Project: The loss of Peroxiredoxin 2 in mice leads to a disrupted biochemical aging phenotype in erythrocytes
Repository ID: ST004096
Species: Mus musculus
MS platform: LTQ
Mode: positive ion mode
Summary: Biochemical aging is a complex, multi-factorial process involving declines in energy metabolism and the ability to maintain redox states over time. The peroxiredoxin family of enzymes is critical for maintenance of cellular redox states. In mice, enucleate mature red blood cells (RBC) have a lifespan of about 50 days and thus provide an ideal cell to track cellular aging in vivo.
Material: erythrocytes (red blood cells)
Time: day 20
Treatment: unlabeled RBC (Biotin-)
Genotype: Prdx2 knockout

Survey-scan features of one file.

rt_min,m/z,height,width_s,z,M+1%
0.30,411.8,1.1e4,2,-,-
0.43,410.8,8.3e3,4,-,-
0.52,394.4,3.6e4,4,-,-
0.53,149.0,4.7e4,4,-,-
0.53,179.0,2.4e4,4,-,-
0.53,358.2,2.1e4,4,-,-
0.54,152.1,6.4e4,6,-,-
0.54,121.1,5.9e4,4,-,-
0.54,298.2,5.6e4,6,-,-
0.54,135.1,4.5e4,4,-,-
0.54,164.2,4.3e4,4,-,-
0.54,138.1,3.5e4,4,-,-
0.54,120.2,2.6e4,4,-,-
0.54,195.0,2.4e4,5,-,-
0.54,132.3,1.7e4,4,-,-
0.54,233.0,1.2e4,4,-,-
0.54,232.0,9.6e3,5,-,-
0.54,264.1,8.6e3,3,-,-
0.55,124.0,6.1e4,4,-,-
0.55,134.1,1.7e4,4,-,-
0.55,235.1,1.6e4,4,-,-
0.55,162.2,1.4e4,4,-,-
0.55,234.1,4.9e4,4,-,-
0.55,136.3,2.5e4,4,-,-
0.56,166.1,5.6e4,4,-,-
0.56,163.0,2.6e4,4,-,-
0.56,299.2,1.6e4,7,1,30
0.59,305.0,1.5e4,2,-,-
0.59,388.7,1.4e4,3,-,-
0.59,320.9,1.3e4,2,-,-
0.59,289.0,1.2e4,2,-,-
0.59,440.8,1.1e4,2,-,-
0.59,456.6,1.1e4,2,1,35
0.59,263.1,9.7e3,3,-,-
0.59,524.6,9.6e3,2,-,-
0.59,592.6,8.3e3,3,-,-
0.59,255.1,1.4e4,8,-,-
0.59,154.1,1.3e4,13,-,-
0.59,140.1,9.5e3,6,-,-
0.59,306.9,8.7e3,2,-,-
0.61,378.8,3.6e4,5,-,-
0.61,514.7,2.8e4,5,-,-
0.61,446.7,2.6e4,4,-,-
0.61,239.1,1.8e4,6,-,-
0.61,718.5,1.0e4,3,-,-
0.61,632.6,4.1e4,3,-,-
0.61,412.8,4.1e4,4,1,7
0.61,208.1,3.6e4,3,-,-
0.61,173.1,3.3e4,11,-,-
0.61,598.6,2.9e4,5,-,-
0.61,834.4,2.9e4,4,-,-
0.61,799.4,2.7e4,3,-,-
0.61,343.8,2.6e4,3,-,-
0.61,547.7,1.5e4,4,-,-
0.61,747.2,1.4e4,2,-,-
0.61,615.9,1.2e4,5,-,-
0.61,464.8,1.2e4,5,-,-
0.61,312.0,1.1e4,5,-,-
0.61,460.7,9.7e3,2,-,-
0.61,411.7,9.4e3,4,-,-
0.61,870.4,8.3e3,3,-,-
0.62,614.6,6.6e4,4,-,-
0.62,782.5,5.4e4,3,1,23
0.62,260.9,5.1e4,4,-,-
0.62,682.5,4.4e4,4,-,-
0.62,480.7,3.9e4,4,-,-
0.62,850.4,3.7e4,3,1,44
0.62,427.8,2.2e4,3,-,-
0.62,292.1,2.1e4,5,-,-
0.62,628.6,1.8e4,3,-,-
0.62,765.6,1.7e4,3,-,-
0.62,918.4,1.6e4,2,-,-
0.62,916.5,1.2e4,2,-,-
0.62,858.4,9.8e3,3,-,-
0.63,866.3,4.1e4,3,1,37
0.63,444.7,4.0e4,3,-,-
0.63,433.3,2.7e4,5,-,-
0.63,799.8,2.6e4,3,-,-
0.63,884.5,2.4e4,3,-,-
0.63,223.1,2.4e4,10,-,-
0.63,934.4,2.1e4,2,-,-
0.63,900.3,1.6e4,3,1,73
0.63,773.7,1.6e4,3,1,65
0.63,902.4,1.6e4,2,-,-
0.63,673.5,1.4e4,3,-,-
0.63,739.5,1.4e4,3,-,-
0.63,346.7,1.3e4,4,-,-
0.63,966.3,1.2e4,2,-,-
0.63,752.5,1.0e4,3,-,-
0.63,351.2,8.8e3,5,-,-
0.63,428.7,6.5e4,3,-,-
0.63,698.5,6.1e4,4,1,23
0.63,664.5,5.9e4,3,1,31
0.63,816.4,4.3e4,2,1,37
0.63,766.5,4.0e4,3,1,15
0.63,830.3,3.5e4,3,1,54
0.63,548.7,2.5e4,5,1,31
0.63,700.6,2.5e4,3,-,-
0.63,696.5,2.3e4,2,-,-
0.63,655.5,2.3e4,3,-,-
